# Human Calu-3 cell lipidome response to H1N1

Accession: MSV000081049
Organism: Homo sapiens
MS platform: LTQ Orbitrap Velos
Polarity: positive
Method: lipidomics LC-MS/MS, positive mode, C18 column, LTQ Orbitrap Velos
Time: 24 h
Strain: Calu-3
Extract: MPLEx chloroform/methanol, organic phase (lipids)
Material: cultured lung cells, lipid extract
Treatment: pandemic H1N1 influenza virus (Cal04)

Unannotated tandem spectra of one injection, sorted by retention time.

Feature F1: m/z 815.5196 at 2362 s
m/z	INTENSITY
184.0992	263
459.1664	964
460.4816	110
461.3174	888
462.2835	152
463.1682	1000
464.5046	112
477.3125	192
481.2702	106
547.6080	81
559.5464	80
629.8635	83
630.7208	126
643.5684	93
658.4566	185
728.4874	94
754.5751	75
756.6948	159
757.9489	77
770.3433	130
797.4708	399
798.7168	78

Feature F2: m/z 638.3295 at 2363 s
m/z	INTENSITY
232.9795	63
249.7322	56
300.1690	50
392.7197	57
393.0804	124
394.0834	123
410.9637	53
431.1729	87
432.1742	130
494.8120	55
525.1685	100
526.1757	365
563.9839	57
581.2351	139
582.2372	1000

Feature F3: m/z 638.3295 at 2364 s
m/z	INTENSITY
432.2657	58
581.3641	137
582.2353	1000
620.3038	45
621.3232	341

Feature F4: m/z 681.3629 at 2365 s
m/z	INTENSITY
323.3047	181
397.2585	117
404.4901	87
463.4050	117
472.2679	206
475.3513	92
483.5747	208
487.2216	90
557.4556	90
583.5922	87
595.7842	148
596.9031	87
607.3167	253
621.4930	187
622.4885	98
627.0546	223
637.2161	277
645.3379	192
661.8217	129
663.3646	1000
664.3381	232
672.6024	299

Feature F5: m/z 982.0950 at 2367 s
m/z	INTENSITY
242.2658	134
481.2671	140
501.2151	427
577.7193	112
578.6540	142
601.1272	161
611.3662	111
625.2855	109
650.3281	116
829.1489	150
839.6453	125
873.9622	137
894.7969	171
895.4967	161
896.7450	333
913.4033	127
920.4901	162
923.5400	125
946.6523	144
950.6648	177
963.8732	562
965.0736	1000

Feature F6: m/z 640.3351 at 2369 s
m/z	INTENSITY
280.2212	833
308.8757	131
353.7620	323
361.3491	695
417.1509	109
436.0600	119
440.2721	110
442.1568	128
539.6019	192
544.0623	210
552.3706	329
555.2178	467
558.6019	113
579.1138	200
580.2179	389
583.3768	339
584.3058	1000
586.3925	154
596.2983	108
622.4867	570
623.5767	633
624.4421	211

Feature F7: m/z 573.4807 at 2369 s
m/z	INTENSITY
93.0686	264
95.0843	950
97.1000	269
107.0842	248
109.0998	549
111.1153	115
121.0995	684
123.1151	448
125.0946	104
133.0993	149
135.1149	554
137.1302	269
147.1149	126
149.1302	329
153.1248	114
161.1294	94
163.1460	129
175.1447	115
219.2067	185
237.2175	247
263.2332	241
573.4791	1000

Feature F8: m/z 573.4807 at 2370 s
m/z	INTENSITY
135.0475	74
177.1443	58
191.0835	55
237.1904	259
263.1437	230
264.1848	58
293.2157	84
319.3305	211
337.4016	126
384.2216	73
410.9702	82
453.6563	55
457.3741	60
497.4110	94
499.3385	144
513.3575	96
514.3640	115
515.4323	113
555.5488	257
556.4446	183
564.9426	66
573.4733	1000

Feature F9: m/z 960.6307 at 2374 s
m/z	INTENSITY
551.9258	317
574.5145	273
622.4356	336
624.3496	272
693.0077	221
804.7903	348
814.5288	249
815.4528	324
840.7078	618
859.7767	229
875.6241	1000
900.2915	588
901.5697	397
902.7601	888
916.4987	247
918.9901	503
925.6184	311
926.7465	314
931.3740	248
942.4056	222
943.5764	229
945.8234	346

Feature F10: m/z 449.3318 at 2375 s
m/z	INTENSITY
195.0260	59
235.0538	43
243.0216	65
269.1685	73
276.8554	50
293.2679	41
301.2493	105
317.3531	75
353.0936	53
361.8687	66
371.2948	48
375.2385	142
386.1014	56
389.2283	216
393.0014	820
405.1008	340
413.3824	93
417.2663	62
420.1656	70
431.2543	1000
432.2339	177

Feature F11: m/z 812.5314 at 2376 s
m/z	INTENSITY
184.0177	209
207.9214	1000
398.2560	79
460.3717	54
468.4488	55
583.5289	49
594.2681	47
603.4811	52
604.3371	51
605.6412	755
627.6617	508
645.7159	75
672.5593	105
700.2670	96
714.6671	737
725.5913	490
726.4220	54
753.6025	459
769.6827	77
794.5221	327
795.5232	194
803.5265	63

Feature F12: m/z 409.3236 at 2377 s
m/z	INTENSITY
95.0842	36
97.1004	29
109.0996	71
111.1142	27
135.1144	33
151.1458	25
179.1536	22
193.8424	23
215.0567	21
235.8003	24
355.6512	30
401.1963	22
409.3233	1000

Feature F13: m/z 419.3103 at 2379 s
m/z	INTENSITY
71.0700	47
85.1020	73
127.0404	513
149.0080	70
261.0634	71
275.0747	1000
289.1949	61
293.1282	359

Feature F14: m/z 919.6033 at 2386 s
m/z	INTENSITY
615.4642	86
618.4532	100
636.3037	79
641.8497	81
659.4012	621
731.5654	89
734.6932	101
741.1841	212
801.1770	104
806.3496	81
815.6057	80
816.6016	77
831.8499	275
832.6630	1000
834.5835	302
856.6752	136
859.7253	203
876.7366	79
890.5961	77
901.2273	138
902.0647	289
902.7439	129

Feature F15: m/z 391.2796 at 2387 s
m/z	INTENSITY
113.1305	315
148.9675	736
166.9449	219
261.0510	318
279.1111	1000
373.2687	80

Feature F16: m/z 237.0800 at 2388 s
m/z	INTENSITY
116.9665	1000
134.9768	109
195.0333	817

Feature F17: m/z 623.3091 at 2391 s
m/z	INTENSITY
242.1916	27
335.1770	29
336.2030	36
337.3512	28
434.1809	76
435.3230	68
510.2657	54
511.2034	192
566.2744	144
567.2446	626
605.6003	34
623.3179	1000

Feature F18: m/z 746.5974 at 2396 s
m/z	INTENSITY
183.9975	1000
547.4502	60
605.5624	176
728.4385	92
729.5150	93

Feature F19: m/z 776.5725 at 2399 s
m/z	INTENSITY
184.0515	1000
185.1347	54
421.2947	49
472.2880	48
520.4757	46
530.6150	55
540.3135	59
567.2802	49
575.6813	52
588.8809	43
591.6482	222
593.3670	138
600.7150	60
635.7503	92
643.3257	73
646.2445	60
678.6909	94
692.2306	51
717.4858	126
757.9497	52
758.6914	573
759.7065	166

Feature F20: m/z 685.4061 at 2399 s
m/z	INTENSITY
95.0842	121
98.9825	81
121.0993	55
136.9973	54
149.0423	196
155.0080	369
184.0704	1000
185.0735	145
211.0341	99
221.0821	111
225.0385	122
285.0033	112
299.0599	76
341.0145	138
342.0127	131
355.0661	66
359.0236	217
360.0232	199
629.1606	68
655.2101	167
669.1876	267
670.1879	93

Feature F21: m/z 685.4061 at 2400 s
m/z	INTENSITY
154.9368	109
184.0120	118
211.0178	57
221.2449	46
303.1710	116
340.9999	79
355.1108	114
356.0956	66
429.0856	1000
430.1017	960
435.3069	60
455.2366	55
502.4861	58
515.5159	48
549.5244	170
587.4315	55
600.1095	80
625.2392	57
647.2640	48
652.2033	73
667.4720	388
668.7037	130

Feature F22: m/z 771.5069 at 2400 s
m/z	INTENSITY
184.0705	1000
185.0744	127

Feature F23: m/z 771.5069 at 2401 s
m/z	INTENSITY
184.0801	380
339.2765	111
367.3437	121
402.2560	93
427.3351	108
455.3785	102
457.2459	100
488.2459	105
538.2028	155
599.6041	615
651.5967	295
655.6848	127
669.5305	108
673.6005	386
683.6599	174
691.4897	105
697.4440	272
711.4846	165
712.5923	1000
714.5372	181
736.2568	111
753.5265	888

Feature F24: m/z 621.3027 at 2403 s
m/z	INTENSITY
335.1876	44
509.2456	185
565.2800	1000

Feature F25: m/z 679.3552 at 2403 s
m/z	INTENSITY
184.0320	748
185.0234	275
267.2030	93
268.0565	62
351.3072	65
369.3880	55
408.4567	65
474.4873	62
537.2008	65
561.4031	55
573.5728	97
591.6857	66
599.2634	58
605.4603	53
618.4987	52
621.0698	188
622.2395	93
636.5645	64
648.3079	75
660.8788	124
661.5292	1000
662.6087	389

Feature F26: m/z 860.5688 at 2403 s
m/z	INTENSITY
124.9983	49
184.0707	861
185.0742	156
186.0746	57
207.9956	119
252.2641	196
264.2647	1000
282.2772	74
338.3898	40
506.4854	57
518.4869	140
520.5054	58
536.4988	62
689.2126	40
700.7178	43
773.5010	212

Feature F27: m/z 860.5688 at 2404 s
m/z	INTENSITY
464.4393	78
475.4644	114
498.4677	72
518.6038	1000
536.5468	921
597.6782	73
605.4760	92
675.6716	606
698.6124	174
701.4093	101
717.7056	72
741.2303	76
747.7417	62
757.0922	59
762.7479	104
773.5487	838
816.3218	119
817.5853	73
842.0597	78
842.9884	105
843.6643	111
851.7349	81

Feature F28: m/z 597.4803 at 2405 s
m/z	INTENSITY
173.1697	44
211.1805	43
239.0953	47
269.2318	106
307.2867	74
311.3326	1000
313.2232	715
343.2178	67
365.3349	51
381.2520	52
407.1787	71
482.0567	59
495.7202	45
523.6212	71
537.5471	72
539.2932	54
541.1190	103
553.1094	134
561.2174	66
562.2238	46
579.3573	146

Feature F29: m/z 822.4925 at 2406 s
m/z	INTENSITY
184.0705	53
219.1710	183
343.1583	51
386.1630	1000
604.3268	346
822.4904	193

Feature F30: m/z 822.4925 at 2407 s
m/z	INTENSITY
386.1824	308
604.3551	1000
763.5476	55

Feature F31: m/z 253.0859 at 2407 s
m/z	INTENSITY
90.9147	43
95.0844	119
98.9832	53
108.9250	669
109.0996	102
116.9664	513
121.0997	55
123.1154	87
126.9355	117
132.9611	209
150.9534	164
168.9816	1000
192.9997	141
195.0332	441
196.1674	56
197.1156	76
211.0289	72
217.1557	51
229.9206	325
235.1438	51
235.1567	49
239.9135	53

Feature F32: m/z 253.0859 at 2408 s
m/z	INTENSITY
168.8776	95
177.0318	61
192.8749	303
194.9610	674
207.1024	76
211.0105	784
217.2690	60
235.0644	1000

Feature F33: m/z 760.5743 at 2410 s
m/z	INTENSITY
183.9994	1000
522.4052	299
575.5323	55
619.5793	151
742.7473	167
743.5958	40

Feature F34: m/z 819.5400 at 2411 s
m/z	INTENSITY
183.9698	265
283.1389	162
369.2745	171
457.2766	893
483.3357	649
539.5306	176
586.4299	246
633.6287	754
634.6094	1000
679.7094	163
689.2808	207
699.4304	344
717.4679	316
721.4104	313
732.8394	530
734.5017	545
746.4716	741
757.6426	210
760.6511	718
762.1702	199
787.5753	238
801.3585	866

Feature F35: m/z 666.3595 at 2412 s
m/z	INTENSITY
184.0706	474
271.2015	65
279.1100	94
335.1725	91
433.1483	63
453.1126	54
509.1770	392
565.2401	151
621.3007	1000

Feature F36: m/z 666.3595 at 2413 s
m/z	INTENSITY
621.3474	1000
622.0346	41
648.0329	49

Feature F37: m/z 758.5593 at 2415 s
m/z	INTENSITY
183.9945	1000
280.9979	296
341.1645	41
355.1014	43
364.3045	56
395.3295	79
429.1478	138
503.1411	249
504.1890	47
573.6232	42
617.5275	114
673.4418	156
698.5594	64
699.6213	345
740.5536	480
741.4861	68

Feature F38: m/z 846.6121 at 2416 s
m/z	INTENSITY
184.0746	259
459.4838	77
484.7181	128
492.7536	86
502.7648	87
504.6147	120
520.7224	202
521.9181	117
522.7268	102
605.6128	105
633.4800	195
661.7352	1000
684.7559	167
688.4457	114
689.4326	537
706.4283	115
744.1532	81
786.7061	134
787.6891	587
802.6392	138
828.4799	237
829.6636	115

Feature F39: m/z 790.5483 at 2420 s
m/z	INTENSITY
183.9948	135
313.1540	51
513.4225	106
540.3304	40
572.5182	54
591.5463	182
603.7123	45
605.6623	1000
715.3457	53
731.5651	265
746.7483	72
772.4249	238
773.7870	182

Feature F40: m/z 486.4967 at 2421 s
m/z	INTENSITY
91.0531	105
212.2341	131
240.2649	129
394.4351	500
395.4384	80
486.4962	1000

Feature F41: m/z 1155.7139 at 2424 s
m/z	INTENSITY
871.5914	57
899.5182	53
969.6945	41
1017.5100	58
1070.6865	57
1095.7041	44
1099.5258	1000
1119.6747	79
1137.8344	160

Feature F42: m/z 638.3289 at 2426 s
m/z	INTENSITY
311.2864	153
415.3499	42
451.2949	48
499.0198	40
515.4854	233
519.3305	79
579.1976	56
581.3857	52
582.3159	177
583.2643	1000
596.6827	84
621.3486	187
622.7200	307

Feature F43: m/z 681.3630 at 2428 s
m/z	INTENSITY
184.1886	476
323.6571	379
487.0259	261
496.5304	402
498.5202	391
515.0749	239
533.2123	238
546.7376	479
551.3798	252
575.5294	233
610.9504	363
621.4235	790
623.4050	758
627.1278	730
636.5922	257
637.5825	306
645.0120	428
645.6188	239
649.2476	416
663.6441	989
664.6332	1000
672.4277	634

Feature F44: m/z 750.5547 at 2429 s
m/z	INTENSITY
184.0213	1000
565.6547	44
690.6014	44
731.9664	54
732.6073	145
733.6711	57

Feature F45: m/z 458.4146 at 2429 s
m/z	INTENSITY
98.0952	148
116.1055	213
156.1361	118
174.1464	1000
325.3058	544
458.4142	296

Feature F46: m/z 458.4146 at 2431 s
m/z	INTENSITY
174.1095	364
325.3046	1000
400.2487	46
440.3934	114
441.2856	185

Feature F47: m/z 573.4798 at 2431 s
m/z	INTENSITY
93.0687	230
95.0844	548
97.1000	162
107.0840	186
109.0632	57
109.0997	441
111.1154	84
119.0839	87
121.0995	410
123.1153	273
133.0989	111
135.1149	356
137.1301	105
147.1143	88
149.1304	144
151.1467	59
161.1306	81
163.1457	84
219.2080	52
237.2176	107
263.2336	90
573.4789	1000

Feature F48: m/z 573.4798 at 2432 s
m/z	INTENSITY
135.0385	235
175.1001	225
235.1238	214
237.1920	348
263.2596	456
299.2379	237
300.1336	198
311.2944	1000
313.2554	219
317.3095	337
319.1417	786
419.4367	205
440.3091	194
468.4504	201
485.5227	235
489.1441	235
513.3055	675
515.3074	346
529.4438	185
555.3839	733
556.4590	547
564.3599	217

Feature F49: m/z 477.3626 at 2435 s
m/z	INTENSITY
181.1388	86
207.1141	71
255.1357	93
326.1080	98
347.2841	73
351.2923	78
389.6617	104
392.1071	79
400.1945	82
415.3818	75
416.6808	160
417.3818	301
419.1730	243
435.9889	173
443.9615	86
449.4680	94
454.8387	76
458.7337	185
459.3913	914
460.3630	1000
461.4835	121
468.9233	120

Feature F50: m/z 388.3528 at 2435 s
m/z	INTENSITY
105.0686	309
122.0948	564
388.3522	1000

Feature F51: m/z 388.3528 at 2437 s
m/z	INTENSITY
105.0223	420
122.1012	1000
370.3350	96
371.3073	384

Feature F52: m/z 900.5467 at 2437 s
m/z	INTENSITY
100.1111	64
123.1425	59
177.0986	52
184.0706	1000
229.1863	59
247.7635	64
286.9866	181
296.7766	61
477.5046	67
628.7579	60
736.6375	60
738.5610	63
815.4682	602
824.0138	68
827.3360	61
845.5843	72

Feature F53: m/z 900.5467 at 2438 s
m/z	INTENSITY
184.0351	45
287.0474	326
637.8262	72
638.8320	71
644.4427	83
647.3872	47
695.5671	52
715.6794	68
719.8040	53
721.2827	47
765.6093	68
780.5594	120
794.7795	60
796.8623	50
813.6189	141
815.6121	1000
840.6265	180
841.6107	50
853.7056	45
881.6700	76
882.6902	327
883.9154	162

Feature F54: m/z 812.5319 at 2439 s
m/z	INTENSITY
184.1446	117
208.0153	596
459.4376	69
530.4335	61
548.5243	45
594.3887	89
605.6344	812
627.6603	485
645.6122	160
700.4012	105
714.6746	580
725.5449	568
735.4431	91
753.5352	147
754.4615	52
756.3945	1000
757.4110	96
769.6730	136
776.9258	91
784.7615	73
794.6926	214
795.5714	61

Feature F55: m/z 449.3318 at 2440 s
m/z	INTENSITY
141.1728	125
169.1930	77
221.1066	83
239.2677	67
313.3535	88
361.4327	138
365.3491	74
370.2039	125
374.6848	66
375.3562	132
389.1646	431
390.4550	116
393.1519	709
401.1576	67
407.3196	149
413.0211	69
413.6551	121
431.4127	1000
432.3282	262
433.2102	204
440.2965	68
440.8993	113

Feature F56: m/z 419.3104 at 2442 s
m/z	INTENSITY
127.0936	419
149.0675	123
275.1570	1000
293.1588	283

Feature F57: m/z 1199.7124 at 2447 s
m/z	INTENSITY
336.0384	46
885.7084	74
886.8013	461
908.5714	59
927.8696	72
1125.5532	61
1156.2225	44
1177.4161	82
1181.7466	1000

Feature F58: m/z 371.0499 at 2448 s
m/z	INTENSITY
128.9859	189
147.0041	202
195.0291	117
241.1237	275
259.1556	1000
268.2720	48
294.9751	57
310.9770	88
328.9776	592
353.0516	225
355.0057	611

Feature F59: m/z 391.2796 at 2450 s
m/z	INTENSITY
113.0813	339
148.9833	1000
167.1328	212
261.0070	296
279.1490	963
373.3168	65

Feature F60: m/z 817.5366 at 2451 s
m/z	INTENSITY
283.0902	63
407.3177	72
433.2675	353
459.2107	74
460.0212	43
479.3310	60
481.2032	84
505.2364	1000
507.2838	132
534.4427	42
660.4592	54
688.4882	52
719.6598	54
758.0291	84
773.8071	50
799.1749	58
799.7936	201
800.6697	122
